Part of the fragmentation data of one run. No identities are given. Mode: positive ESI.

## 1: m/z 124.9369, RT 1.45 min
mz	INTENSITY
124.936	100
92.974	31
106.978	14
93.013	13
106.955	10
68.981	4
93.055	1
68.992	1

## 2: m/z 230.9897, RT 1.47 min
mz	INTENSITY
127.028	100
128.032	91
187.110	80
86.006	54
61.081	45
209.159	26
212.906	19

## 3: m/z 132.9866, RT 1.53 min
mz	INTENSITY
132.987	100
101.007	20
114.986	4
115.083	3
130.022	2

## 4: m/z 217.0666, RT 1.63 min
mz	INTENSITY
217.066	100
180.902	63
158.074	39
136.926	24
90.939	6

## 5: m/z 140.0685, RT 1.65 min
mz	INTENSITY
81.045	100
122.071	85
122.909	33
62.929	27
82.941	18
81.086	3

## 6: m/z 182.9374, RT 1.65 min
mz	INTENSITY
182.937	100
136.929	68
87.971	2

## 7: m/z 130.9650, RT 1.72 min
mz	INTENSITY
84.959	100
130.965	40
102.967	5
69.033	3
95.006	3

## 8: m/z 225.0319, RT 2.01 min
mz	INTENSITY
179.032	100
133.008	89
135.003	82
164.927	49
116.989	39
186.941	38
73.029	36
134.884	33
207.002	24
134.976	22
166.933	19
178.998	18
152.995	14
188.900	11
161.015	9
176.984	7
208.793	6
144.097	5

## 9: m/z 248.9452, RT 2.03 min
mz	INTENSITY
136.932	100
157.032	89
202.940	59
80.946	58
159.011	53
167.021	49
158.913	47
184.985	32
170.988	29
134.999	23
139.020	19
158.958	19
129.001	17
82.945	16
130.883	15
213.956	13
212.176	12
113.004	11

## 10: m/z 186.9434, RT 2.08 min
mz	INTENSITY
168.956	100
80.944	26
168.997	26
136.930	7
158.905	7
82.947	3
154.935	3

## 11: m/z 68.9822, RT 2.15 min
mz	INTENSITY
68.997	100
69.045	87
69.307	7

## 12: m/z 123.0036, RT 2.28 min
mz	INTENSITY
123.003	100
86.992	20
75.001	14
95.007	14
86.958	6
102.941	6
90.902	5
90.979	5
104.955	4
104.973	2

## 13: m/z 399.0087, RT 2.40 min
mz	INTENSITY
206.982	100
168.980	40
124.990	38
267.003	22
361.019	17
294.995	15
293.017	14
164.927	13
318.996	12
186.988	11
301.001	11
381.022	9
250.012	9
135.003	8
249.970	8
349.877	8
265.021	7
334.902	7

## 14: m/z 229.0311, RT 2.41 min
mz	INTENSITY
142.084	100
70.064	76
123.028	60
167.994	54
74.058	33
178.899	31
130.049	27
229.029	25
60.083	23
210.952	22
68.051	22
211.003	17
137.826	17
136.932	13
182.896	8

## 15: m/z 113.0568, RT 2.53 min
mz	INTENSITY
81.056	100
58.971	59
95.011	56
76.928	47
94.980	33
62.987	31
71.927	30
76.964	24
80.051	23
79.053	22
94.990	21
75.000	16
80.924	12
58.996	7
81.081	6

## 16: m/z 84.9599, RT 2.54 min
mz	INTENSITY
84.960	100
56.965	15

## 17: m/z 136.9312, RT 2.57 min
mz	INTENSITY
136.931	100
118.919	12
80.947	6
108.987	6
90.946	4
104.964	3
118.981	3

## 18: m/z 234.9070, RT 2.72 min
mz	INTENSITY
234.909	100
211.984	22
118.919	18
198.980	15
216.988	12
202.987	11
217.219	7
136.931	6
216.955	5
198.856	2
145.004	2
203.187	1

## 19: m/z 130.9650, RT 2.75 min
mz	INTENSITY
84.959	100
130.964	25
102.940	3

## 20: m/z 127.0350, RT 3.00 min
mz	INTENSITY
127.036	100
109.024	14
76.997	11
95.010	8
108.955	4
117.925	3
81.068	2
112.115	1
51.996	1
77.036	1

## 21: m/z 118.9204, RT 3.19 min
mz	INTENSITY
101.008	100
118.920	41
86.956	17
90.903	10
68.983	9
90.986	4
102.955	3

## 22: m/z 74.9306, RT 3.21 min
mz	INTENSITY
74.931	100
60.985	11

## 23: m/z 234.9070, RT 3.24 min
mz	INTENSITY
234.910	100
198.915	35
216.854	27
189.120	22
189.004	21
136.930	21
202.796	14
206.135	14
184.915	12
80.950	12
196.894	12
225.929	12
216.999	10
216.895	10
202.969	7
189.176	4
216.930	2
217.266	2

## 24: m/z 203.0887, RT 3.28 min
mz	INTENSITY
203.087	100
185.005	98
170.988	32
170.916	13
184.957	12
184.896	11
80.950	10
165.918	9
171.058	8
164.994	8
186.006	8
152.980	7
145.009	6
166.962	4
164.931	3
170.958	3

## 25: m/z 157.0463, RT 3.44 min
mz	INTENSITY
92.900	100
120.953	85
138.965	74
92.975	64
96.937	53
78.983	47
120.974	40
112.966	25
124.922	22
97.001	15
121.001	7
74.933	6

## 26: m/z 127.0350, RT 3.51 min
mz	INTENSITY
127.034	100
95.008	39
109.023	29
76.926	19
84.957	10
94.975	9
79.014	8
76.996	4
108.951	3
95.037	2
95.054	1

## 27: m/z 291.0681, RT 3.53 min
mz	INTENSITY
159.027	100
204.868	15
194.874	13
246.868	11
156.886	11
157.006	9
206.868	8
228.920	8
152.056	7
236.925	6
261.050	6
186.823	5
240.850	5
240.894	5
291.068	5
216.956	4
228.873	4
252.933	4

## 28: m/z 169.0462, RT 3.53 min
mz	INTENSITY
136.929	100
118.919	66
119.009	12
137.022	10
136.971	8
84.957	7
118.962	7
133.027	6
138.978	6
93.067	5
124.075	5
151.035	5
92.942	4
140.964	3
90.944	3
82.028	3
103.011	2
122.951	2

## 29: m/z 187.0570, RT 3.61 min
mz	INTENSITY
136.931	100
118.920	20
168.988	14
84.961	11
138.978	11
80.946	11
154.973	10
168.952	7
116.972	7
143.029	7
73.027	7
124.972	7
187.057	7
122.950	6
136.983	6
70.978	5
136.899	5
154.944	5

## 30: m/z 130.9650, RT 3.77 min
mz	INTENSITY
84.959	100
130.963	47
114.949	10
94.941	5
102.941	4
86.973	3
94.971	3
85.100	2

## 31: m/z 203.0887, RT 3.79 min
mz	INTENSITY
203.089	100
185.005	27
170.989	22
166.991	4
184.963	3
171.058	3
170.917	3
82.946	1
174.920	1
184.918	1
152.974	1
134.939	1
87.057	1

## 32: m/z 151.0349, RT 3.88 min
mz	INTENSITY
151.036	100
132.889	45
133.024	30
132.957	20
74.928	12
101.006	9
100.951	7
118.987	7
116.986	6
122.946	5
119.008	4
103.013	3
128.042	1
82.941	1

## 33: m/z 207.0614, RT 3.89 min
mz	INTENSITY
84.959	100
156.965	38
116.991	29
162.905	27
74.061	25
178.934	25
100.988	22
207.061	20
170.940	19
134.957	19
142.948	19
152.897	18
128.983	17
120.952	16
102.999	14
188.827	10
116.973	10
197.183	5

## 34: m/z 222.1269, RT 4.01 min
mz	INTENSITY
222.127	100
172.930	22
190.939	22
147.915	21
84.960	18
204.889	17
174.053	14
140.931	12
132.902	11
96.923	10
165.901	8
186.830	7
86.094	6
204.905	6
63.030	3
186.955	2
186.869	1
172.985	1

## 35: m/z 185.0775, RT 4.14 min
mz	INTENSITY
122.967	100
106.973	98
166.993	79
120.954	68
136.985	62
152.978	39
185.078	38
166.958	36
152.901	35
76.927	30
123.030	28
166.911	20
102.941	20
88.004	18
92.946	14
135.909	14
138.965	14
166.934	12

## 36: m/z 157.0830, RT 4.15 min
mz	INTENSITY
138.926	100
157.085	82
92.902	55
118.924	43
101.005	42
84.960	37
124.924	36
139.007	31
138.960	31
111.045	26
92.980	25
114.944	25
74.931	24
76.969	13

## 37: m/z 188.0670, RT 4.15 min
mz	INTENSITY
80.948	100
123.955	98
115.914	81
117.971	65
142.949	61
151.902	57
87.958	53
159.900	50
142.962	46
138.929	41
119.009	21
74.931	8
123.986	6
117.997	5
80.996	4
162.133	3

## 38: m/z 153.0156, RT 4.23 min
mz	INTENSITY
120.952	100
104.956	65
136.038	48
136.929	42
88.951	42
122.969	41
121.002	36
78.995	36
84.961	30
103.009	21
102.996	19
86.935	18
60.949	12
124.932	11
92.898	8
74.928	8
120.982	6
138.112	6

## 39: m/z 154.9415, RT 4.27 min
mz	INTENSITY
123.003	100
136.929	53
122.929	36
124.965	9
136.881	8
137.002	8
154.942	8
127.033	7
119.019	6
80.922	5
118.969	3
122.968	3
108.975	2

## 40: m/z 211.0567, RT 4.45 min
mz	INTENSITY
84.959	100
80.948	52
166.931	45
174.891	40
192.994	26
178.881	25
140.911	20
178.957	14
109.065	11
211.054	7
144.101	6
79.893	5

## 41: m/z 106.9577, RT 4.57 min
mz	INTENSITY
74.931	100
77.016	84
106.958	58
97.957	41
105.011	19
89.018	18
93.013	16
89.041	15
88.952	12
78.977	11
75.001	11
74.964	8
60.987	7
76.924	4
78.950	4
88.987	4

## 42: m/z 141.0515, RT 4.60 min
mz	INTENSITY
76.928	100
79.011	44
122.951	29
76.996	13
60.079	13
122.988	13
122.914	12
80.947	12
77.037	11
120.948	10
81.069	10
75.003	9
97.050	9
109.022	8
82.941	7
78.986	6
112.958	5
74.929	3

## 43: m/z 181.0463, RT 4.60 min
mz	INTENSITY
181.046	100
149.006	9
84.958	9
116.983	6
134.943	5
162.939	5
148.966	4
121.006	4
171.914	4
162.989	3
56.963	3
163.037	2
152.905	2
163.931	1
144.920	1
153.007	1

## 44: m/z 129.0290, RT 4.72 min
mz	INTENSITY
129.030	100
100.932	22
97.005	19
84.959	12
119.961	8
110.988	6
105.933	6
80.948	6
106.926	5
92.941	5
115.015	4
74.928	4
76.929	4
101.008	3
120.934	3
101.057	3
92.979	3
56.941	2

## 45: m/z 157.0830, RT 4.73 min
mz	INTENSITY
157.083	100
74.931	82
138.920	30
92.898	13
107.016	3

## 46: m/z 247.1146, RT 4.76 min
mz	INTENSITY
215.089	100
247.114	64
196.985	26
228.914	21
196.927	12
210.952	9
149.005	8
136.935	8
198.905	8
171.009	7
169.015	6
129.017	6
84.960	6
210.856	5
101.110	5
151.002	4
136.072	4
201.003	4

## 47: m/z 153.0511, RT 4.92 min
mz	INTENSITY
88.953	100
104.957	87
122.968	73
84.959	59
90.994	59
120.953	50
121.003	50
75.001	47
88.981	27
123.086	25
120.968	25
138.962	21
102.942	21
134.967	19
96.992	19
136.930	15
61.952	14
87.957	14

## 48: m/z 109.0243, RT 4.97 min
mz	INTENSITY
109.024	100
76.927	41
79.012	29
90.977	13
84.957	9
101.006	7
81.018	4

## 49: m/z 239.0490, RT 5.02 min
mz	INTENSITY
143.041	100
179.019	43
188.906	19
84.958	17
170.937	14
140.985	13
174.951	11
224.963	10
200.979	8
83.022	7
167.041	7
175.914	6
104.980	5
189.034	5
166.865	5
83.008	5
132.885	4
188.994	4

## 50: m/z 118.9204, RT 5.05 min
mz	INTENSITY
101.008	100
118.920	26
86.963	15
90.901	9
68.982	6
90.998	4
84.958	4
90.979	4
62.982	4
102.956	3
88.999	3
100.932	2
104.995	2

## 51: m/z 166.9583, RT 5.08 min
mz	INTENSITY
166.957	100
134.959	54
116.985	19
149.010	15
84.957	15
104.945	12
130.962	12
134.885	11
134.941	10
150.905	9
138.964	8
122.095	8
102.940	8
135.026	7
150.938	5
88.952	4
136.983	4
100.991	3

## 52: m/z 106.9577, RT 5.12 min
mz	INTENSITY
74.929	100
106.957	48
77.019	45
75.002	42
88.952	24
88.988	15
90.978	10
59.006	8
84.960	7
92.938	6

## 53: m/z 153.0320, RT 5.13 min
mz	INTENSITY
153.032	100
135.025	54
116.986	44
120.977	43
134.884	36
122.969	30
84.960	25
120.952	25
113.971	23
131.011	23
134.961	18
88.952	17
121.008	14
121.138	11
134.990	9
104.960	9
107.956	8
111.076	8

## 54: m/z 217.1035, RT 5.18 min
mz	INTENSITY
217.104	100
184.955	39
157.906	22
138.931	20
190.856	17
166.995	16
198.974	15
180.975	14
109.026	14
90.976	12
184.883	10
171.941	10
198.932	10
88.954	10
122.948	10
98.977	10
84.959	9
185.005	9

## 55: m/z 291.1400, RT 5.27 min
mz	INTENSITY
259.117	100
291.140	56
222.932	14
236.852	11
211.005	8
260.117	8
137.056	8
136.916	8
98.973	8
116.069	6
145.016	6
86.093	6
231.059	6
171.028	6
222.882	5
187.049	5
215.086	5
84.957	5

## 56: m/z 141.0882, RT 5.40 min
mz	INTENSITY
141.089	100
108.953	20
109.023	16
76.928	9
99.077	7
123.001	3
112.987	2
122.987	2
113.041	2
108.926	1
122.940	1

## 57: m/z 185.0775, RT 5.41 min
mz	INTENSITY
136.984	100
120.953	75
152.980	51
122.968	45
116.917	23
148.946	20
141.085	20
138.999	19
167.068	15
120.996	14
125.056	12
88.978	10
97.068	10
88.952	9
152.952	9
166.994	9
105.010	8
125.093	8

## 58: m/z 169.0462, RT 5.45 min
mz	INTENSITY
136.930	100
118.919	58
119.007	32
76.998	23
107.035	15
135.940	12
68.982	11
75.002	10
125.026	8
96.080	7
87.942	7
104.937	7
95.006	6
151.008	6
90.947	6
120.981	4
122.950	4
90.901	4

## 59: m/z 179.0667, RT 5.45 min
mz	INTENSITY
101.006	100
86.993	70
179.068	54
74.954	52
147.916	50
74.931	38
100.929	33
84.960	33
146.929	30
103.014	26
100.992	25
131.006	24
132.099	24
88.968	22
160.981	21
150.910	19
161.010	17
118.984	16

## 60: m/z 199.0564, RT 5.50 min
mz	INTENSITY
166.957	100
120.953	87
84.959	39
148.948	25
74.929	22
150.962	19
138.960	19
166.938	18
139.075	16
162.873	13
82.944	12
136.982	11
180.970	11
166.992	11
152.904	9
134.966	8
134.935	8
117.025	8

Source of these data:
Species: Mus musculus
Mass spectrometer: 6545 Q-TOF LC/MS
Study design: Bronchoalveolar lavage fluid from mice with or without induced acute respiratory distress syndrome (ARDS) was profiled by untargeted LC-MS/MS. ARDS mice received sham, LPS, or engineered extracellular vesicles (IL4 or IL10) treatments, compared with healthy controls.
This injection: latitude and longitude as deposited: 40.00 N, 83.02 W; material: bronchoalveolar lavage fluid; extract: chloroform-methanol-water (1:3:1); treatment: ARDS, engineered EVs (IL4); health: ARDS
Project: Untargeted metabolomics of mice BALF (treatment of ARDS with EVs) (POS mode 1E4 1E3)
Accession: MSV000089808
